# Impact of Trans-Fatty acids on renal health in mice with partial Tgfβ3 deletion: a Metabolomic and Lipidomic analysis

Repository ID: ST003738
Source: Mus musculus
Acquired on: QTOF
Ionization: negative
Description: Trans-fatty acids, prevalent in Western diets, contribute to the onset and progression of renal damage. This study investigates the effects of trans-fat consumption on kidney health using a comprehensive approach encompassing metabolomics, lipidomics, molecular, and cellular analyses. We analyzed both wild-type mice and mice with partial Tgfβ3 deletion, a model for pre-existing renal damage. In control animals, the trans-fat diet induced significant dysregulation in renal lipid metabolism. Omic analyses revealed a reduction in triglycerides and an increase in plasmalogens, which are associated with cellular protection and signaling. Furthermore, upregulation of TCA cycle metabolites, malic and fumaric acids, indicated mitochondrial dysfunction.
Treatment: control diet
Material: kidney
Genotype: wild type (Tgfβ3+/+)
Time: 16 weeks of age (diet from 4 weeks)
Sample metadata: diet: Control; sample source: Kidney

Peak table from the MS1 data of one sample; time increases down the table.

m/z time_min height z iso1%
253.919 14.25 3.1e3 - -
1002.440 14.25 2.0e3 1 53
951.495 14.25 1.3e3 - -
137.899 14.26 1.5e3 - -
938.456 14.26 1.5e3 1 52
94.917 14.26 1.1e3 - -
375.952 14.26 1.0e3 - -
810.559 14.28 2.4e3 - -
919.471 14.28 1.7e3 1 62
918.476 14.28 1.6e3 - -
886.496 14.28 1.5e3 - -
1001.434 14.28 1.4e3 - -
944.561 14.31 2.1e3 1 61
759.504 14.31 1.2e3 - -
922.499 14.31 1.1e3 - -
376.928 14.31 1.1e3 - -
798.561 14.31 1.1e3 - -
1024.507 14.31 1.1e3 - -
262.859 14.31 1.0e3 - -
672.497 14.33 1.8e3 1 47
243.890 14.33 1.1e3 - -
876.502 14.36 1.2e3 - -
836.555 14.38 1.9e3 - -
886.457 14.40 1.8e3 - -
941.505 14.41 1.2e3 - -
898.502 14.41 1.2e3 - -
962.465 14.41 1.0e3 - -
895.468 14.43 2.0e3 1 59
782.568 14.43 1.8e3 - -
1024.930 14.43 1.0e3 - -
926.493 14.45 3.8e3 1 65
978.440 14.45 2.5e3 1 55
893.552 14.45 2.1e3 - -
977.437 14.45 1.8e3 - -
894.480 14.45 1.7e3 - -
303.233 14.45 1.3e3 - -
912.519 14.45 1.3e3 1 61
1037.477 14.45 1.3e3 - -
968.485 14.45 1.2e3 - -
281.985 14.45 1.1e3 - -
1046.429 14.45 1.1e3 - -
992.481 14.46 2.3e3 - -
763.568 14.46 2.0e3 - -
862.498 14.46 1.8e3 - -
769.538 14.46 1.7e3 - -
914.450 14.46 1.6e3 - -
994.482 14.48 1.6e3 - -
225.007 14.50 1.2e3 - -
951.483 14.50 1.1e3 - -
969.490 14.51 1.4e3 - -
941.515 14.51 1.3e3 - -
830.524 14.53 2.6e3 1 46
993.484 14.53 1.5e3 - -
977.506 14.53 1.2e3 - -
923.494 14.55 1.7e3 - -
983.533 14.55 1.6e3 - -
255.233 14.55 1.1e3 - -
243.889 14.55 1.0e3 - -
734.500 14.56 1.6e3 - -
1005.515 14.56 1.2e3 1 85
957.516 14.56 1.2e3 1 64
720.545 14.56 1.2e3 - -
928.491 14.58 2.1e3 1 51
484.755 14.58 1.3e3 - -
1060.464 14.58 1.1e3 - -
188.949 14.58 1.1e3 - -
965.494 14.58 1.0e3 1 84
776.530 14.60 3.9e3 1 52
166.866 14.60 1.2e3 - -
988.546 14.60 1.1e3 - -
850.490 14.60 1.1e3 - -
235.925 14.61 2.1e3 - -
976.497 14.61 1.9e3 - -
158.978 14.61 1.1e3 - -
795.545 14.63 1.9e3 - -
859.531 14.63 1.2e3 - -
123.005 14.63 1.2e3 - -
413.002 14.63 1.1e3 - -
991.036 14.65 3.0e3 2 110
86.954 14.65 1.2e3 - -
534.019 14.65 1.2e3 - -
818.546 14.65 1.0e3 - -
1014.040 14.66 1.1e3 1 70
936.464 14.66 1.0e3 - -
846.436 14.68 3.4e3 1 73
876.476 14.68 1.3e3 - -
447.977 14.68 1.1e3 - -
860.501 14.68 1.0e3 - -
882.488 14.70 3.4e3 1 61
977.531 14.70 2.7e3 1 63
858.528 14.70 1.8e3 - -
877.466 14.70 1.6e3 - -
1009.471 14.70 1.3e3 - -
864.573 14.71 3.8e3 1 54
960.432 14.71 2.2e3 1 49
728.523 14.71 1.2e3 1 63
327.234 14.71 1.1e3 - -
820.510 14.73 1.5e3 1 49
929.522 14.73 1.2e3 - -
959.426 14.73 1.2e3 - -
